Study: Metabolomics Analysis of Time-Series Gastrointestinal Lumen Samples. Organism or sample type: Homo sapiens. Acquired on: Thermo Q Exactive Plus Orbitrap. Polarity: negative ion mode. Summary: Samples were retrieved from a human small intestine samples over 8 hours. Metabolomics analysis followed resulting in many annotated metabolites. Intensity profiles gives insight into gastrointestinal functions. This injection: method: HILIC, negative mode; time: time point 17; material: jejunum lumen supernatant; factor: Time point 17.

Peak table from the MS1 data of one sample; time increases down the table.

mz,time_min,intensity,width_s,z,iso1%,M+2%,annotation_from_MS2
195.810,6.94,5.1e6,4,1,2,1,
89.023,6.96,2.6e6,5,-,-,-,
203.081,6.98,9.1e5,2,1,12,-,
261.123,6.98,7.6e5,7,1,18,-,
91.002,6.99,8.3e5,16,-,-,-,
414.179,7.00,1.7e6,2,1,21,31,
164.070,7.00,1.6e6,3,1,9,-,C9H10NO2-
378.202,7.00,1.6e6,2,1,20,3,C19H28N3O5-
269.054,7.01,2.3e6,3,1,8,33,C8H14ClN2O6-
231.930,7.01,1.7e6,5,-,-,-,
89.023,7.02,3.6e6,4,1,3,-,
89.023,7.03,3.7e6,5,1,3,-,
233.077,7.03,7.6e5,3,1,7,-,
128.958,7.07,5.4e6,5,-,-,-,
89.023,7.12,3.5e6,1,-,-,-,
130.086,7.12,9.4e5,2,1,6,-,
151.060,7.13,7.2e5,1,-,-,-,
151.060,7.15,1.0e6,2,1,6,1,
89.023,7.15,4.3e6,2,-,-,-,
89.023,7.18,4.9e6,4,1,3,1,
91.002,7.21,7.6e5,6,-,-,-,
112.984,7.24,8.4e5,8,-,-,-,
89.023,7.30,4.2e6,4,-,-,-,
231.931,7.30,1.4e6,11,-,-,-,
256.058,7.30,6.0e6,9,1,9,32,C8H15ClNO6-
89.023,7.32,4.1e6,2,-,-,-,
112.984,7.37,1.2e6,2,-,-,-,
89.023,7.38,4.1e6,2,-,-,-,
258.074,7.39,1.7e6,3,1,8,32,
189.039,7.40,7.7e5,3,1,8,2,C7H9O6-
89.023,7.41,3.9e6,3,-,-,-,
112.984,7.42,1.4e6,2,-,-,-,
112.984,7.43,1.5e6,1,-,-,-,
89.023,7.45,3.6e6,2,-,-,-,
112.984,7.47,1.7e6,2,-,-,-,
89.023,7.49,3.4e6,3,-,-,-,
112.984,7.49,1.7e6,3,-,-,-,
172.956,7.49,7.8e5,7,-,-,-,
155.008,7.52,2.2e7,1,-,-,-,
111.018,7.53,2.0e7,1,1,4,-,
91.002,7.53,7.7e5,4,-,-,-,
222.996,7.53,7.2e5,4,1,9,-,
155.008,7.54,3.0e7,1,1,5,1,
333.008,7.54,3.3e6,3,1,9,2,
311.026,7.54,2.1e6,2,1,12,2,C10H7N4O8-
112.984,7.57,1.5e6,2,-,-,-,
112.984,7.61,2.1e6,3,-,-,-,
256.058,7.63,1.2e6,12,-,-,-,C8H15ClNO6-
112.984,7.65,2.4e6,3,-,-,-,
89.023,7.69,3.1e6,3,-,-,-,
269.059,7.71,1.8e6,2,1,12,5,C11H13N2O4S-
182.027,7.71,1.1e6,2,1,8,5,C8H8NO2S-
89.023,7.71,3.1e6,7,-,-,-,
112.984,7.72,2.0e6,1,-,-,-,
172.956,7.76,1.0e6,12,-,-,-,
112.984,7.81,1.7e7,2,1,3,-,
113.987,7.85,9.8e5,2,-,-,-,
113.987,7.86,1.2e6,2,-,-,-,
248.959,7.87,3.5e6,4,1,5,2,
316.947,7.87,2.1e6,6,-,-,-,
384.934,7.87,1.1e6,13,1,9,3,
452.921,7.87,9.1e5,13,-,-,-,
112.984,7.87,5.4e7,3,1,2,-,
180.972,7.87,2.1e6,4,1,4,2,
91.002,7.91,8.6e5,3,-,-,-,
257.077,7.96,9.7e5,2,1,11,1,C10H13N2O6-
91.002,7.97,8.3e5,4,-,-,-,
71.012,7.98,1.1e6,2,-,-,-,
89.023,7.99,6.6e6,3,1,3,-,
179.055,8.00,7.6e6,3,1,7,1,
225.060,8.00,3.4e6,3,1,8,1,
113.023,8.00,1.9e6,3,1,5,1,
161.044,8.00,1.5e6,3,1,6,1,
101.023,8.00,1.2e6,3,1,5,-,
143.033,8.00,9.1e5,2,1,6,-,
269.087,8.00,1.9e6,3,1,9,2,C9H17O9-
119.033,8.00,9.7e5,2,1,4,-,C4H7O4-
91.002,8.00,8.7e5,2,-,-,-,
89.023,8.01,5.8e6,2,1,4,-,
215.032,8.01,5.6e6,3,1,7,32,
217.118,8.03,1.3e6,2,1,9,-,C9H17N2O4-
91.002,8.03,8.8e5,8,-,-,-,
302.135,8.08,1.1e6,2,1,13,2,C12H20N3O6-
112.984,8.10,1.7e6,4,-,-,-,
217.118,8.17,1.3e6,4,1,10,1,C9H17N2O4-
91.002,8.17,8.4e5,2,-,-,-,
88.039,8.20,2.4e6,3,1,3,-,
130.061,8.20,1.2e6,2,1,5,-,
244.129,8.21,8.5e5,3,1,9,-,C10H18N3O4-
357.103,8.21,8.7e5,3,1,15,2,C12H21O12-
287.051,8.21,8.3e5,2,1,13,-,
198.048,8.21,8.0e5,4,1,6,-,
312.156,8.22,2.3e6,4,1,15,2,
258.145,8.22,2.0e6,3,1,11,-,
147.028,8.22,1.7e6,6,1,5,-,
91.002,8.22,9.0e5,9,-,-,-,
556.153,8.22,7.3e5,3,1,29,9,
203.102,8.23,5.8e6,3,1,9,1,
112.984,8.24,1.3e6,7,-,-,-,
230.114,8.25,1.8e6,3,1,10,1,C9H16N3O4-
245.113,8.28,2.9e6,2,1,10,1,C10H17N2O5-
89.023,8.34,1.2e6,28,-,-,-,
91.002,8.35,8.5e5,2,-,-,-,
288.156,8.38,8.6e5,3,1,13,2,
118.049,8.40,8.7e6,2,1,5,1,C4H9NO3 [M-H]-
147.028,8.40,1.3e6,6,-,-,-,
259.090,8.40,7.9e5,4,1,8,-,
123.081,8.41,3.2e6,4,1,5,1,
245.113,8.42,4.7e6,3,1,11,1,Val-Glu; C10H18N2O5 [M-H]-
231.098,8.44,1.3e6,2,1,8,-,C9H15N2O5-
91.002,8.44,8.7e5,17,-,-,-,
331.161,8.45,1.7e6,3,1,13,2,C13H23N4O6-
159.076,8.45,1.5e6,1,1,7,1,
203.102,8.49,1.4e6,3,1,9,1,
231.931,8.51,5.3e6,26,-,-,-,
187.940,8.51,1.7e6,26,-,-,-,
385.135,8.52,1.1e6,2,1,17,3,
418.111,8.55,9.6e5,4,1,14,31,Gal.beta.1-4GlcNAc; C14H25NO11 [M+Cl]-
112.984,8.56,1.1e6,9,-,-,-,
275.053,8.59,8.5e5,3,1,9,32,C8H16ClO8-
112.984,8.61,1.2e6,7,-,-,-,
377.084,8.67,1.3e6,2,1,14,31,
164.037,8.69,9.5e5,3,1,6,4,Methionine sulfoxide; C5H11NO3S [M-H]-
245.042,8.69,4.7e6,3,1,7,2,C6H14O8P-
302.100,8.71,6.4e6,3,1,9,2,C9H21NO8P-
242.079,8.71,1.5e6,3,1,7,1,C7H17NO6P-
193.034,8.71,8.9e5,11,-,-,-,C6H9O7-
91.002,8.72,9.1e5,2,-,-,-,
145.060,8.73,1.6e7,4,1,5,1,C5H9N2O3-
150.092,8.73,1.1e7,4,1,5,1,
149.085,8.73,8.3e5,4,1,8,9,
201.087,8.74,3.2e6,3,1,9,1,
317.146,8.78,1.1e6,3,1,10,-,
191.055,8.79,1.1e6,9,1,9,-,
243.098,8.79,7.9e5,5,1,11,-,C10H15N2O5-
107.053,8.80,8.1e6,3,1,3,1,
104.034,8.80,7.7e6,3,1,3,1,
234.078,8.80,8.9e5,3,1,7,2,
189.087,8.81,2.9e6,3,1,8,1,
89.023,8.84,7.7e5,9,-,-,-,
377.084,8.85,8.1e5,5,1,14,29,
131.045,8.86,2.5e6,3,1,2,-,
134.063,8.86,9.2e5,3,1,4,-,
151.076,8.87,7.3e6,2,-,-,-,
91.002,8.87,9.5e5,12,-,-,-,
149.063,8.89,1.5e7,3,1,5,1,
146.044,8.90,5.5e7,3,1,6,1,C5H9NO4 [M-H]-
216.098,8.90,7.9e5,3,1,9,-,
128.034,8.90,3.6e6,3,1,6,1,
102.054,8.90,2.9e6,3,1,5,-,
315.080,8.90,1.5e6,4,1,13,-,C10H14F3N2O6-
318.099,8.91,7.6e5,5,1,13,-,
217.082,8.92,2.5e6,2,1,7,1,
421.065,8.92,1.4e6,3,1,13,3,C12H21O14S-
219.097,8.94,8.5e5,3,1,9,-,
175.071,8.95,9.4e5,2,1,8,-,C6H11N2O4-
225.060,8.96,9.9e5,3,1,8,-,C7H13O8-
488.161,8.97,1.4e6,3,1,21,4,
214.047,8.97,2.9e6,3,1,6,1,C5H13NO6P-
556.163,8.97,2.8e6,3,1,19,4,
143.033,8.99,1.5e6,2,-,-,-,
101.023,9.00,6.4e6,3,-,-,-,
162.047,9.00,2.4e6,5,-,-,-,
113.023,9.00,1.3e6,3,-,-,-,
387.248,9.00,8.2e5,4,-,-,-,
101.023,9.04,4.1e6,2,-,-,-,
91.002,9.04,9.1e5,4,-,-,-,
143.033,9.06,4.0e6,5,1,7,-,
387.113,9.07,2.9e8,3,1,15,3,
341.108,9.07,7.5e7,3,1,14,2,
161.044,9.07,6.8e7,3,1,7,1,
179.055,9.07,1.8e7,3,1,7,1,
683.224,9.07,1.2e7,3,1,29,8,
101.023,9.07,1.1e7,3,1,4,-,
73.028,9.07,4.5e6,3,1,2,-,
89.023,9.07,4.0e6,4,1,4,-,
97.028,9.07,3.7e6,3,1,5,-,
96.778,9.07,3.3e6,3,-,-,-,
113.023,9.07,2.2e6,3,-,-,-,
71.012,9.07,1.8e6,3,-,-,-,
83.012,9.07,1.7e6,3,-,-,-,
96.780,9.07,1.7e6,3,-,-,-,
281.087,9.07,1.4e6,3,1,8,-,
221.065,9.07,1.2e6,3,-,-,-,
119.033,9.07,1.2e6,3,-,-,-,
203.066,9.07,8.5e5,3,-,-,-,C7H11N2O5-
323.097,9.07,8.5e5,4,1,14,-,
87.007,9.07,8.4e5,4,-,-,-,
115.038,9.07,8.2e5,4,-,-,-,C5H7O3-
85.277,9.07,7.9e5,3,-,-,-,
263.076,9.08,2.1e6,3,1,12,-,C10H15O8-
517.187,9.10,1.1e6,4,1,22,-,
377.084,9.11,4.9e6,19,-,-,-,
447.134,9.11,1.7e6,8,1,19,5,
379.081,9.11,1.5e6,19,1,12,-,
404.103,9.12,1.0e6,12,1,16,-,
91.002,9.13,9.2e5,7,1,3,-,
247.093,9.15,5.8e6,3,1,10,1,
89.023,9.18,7.6e5,2,-,-,-,
455.101,9.19,7.6e5,10,1,17,5,
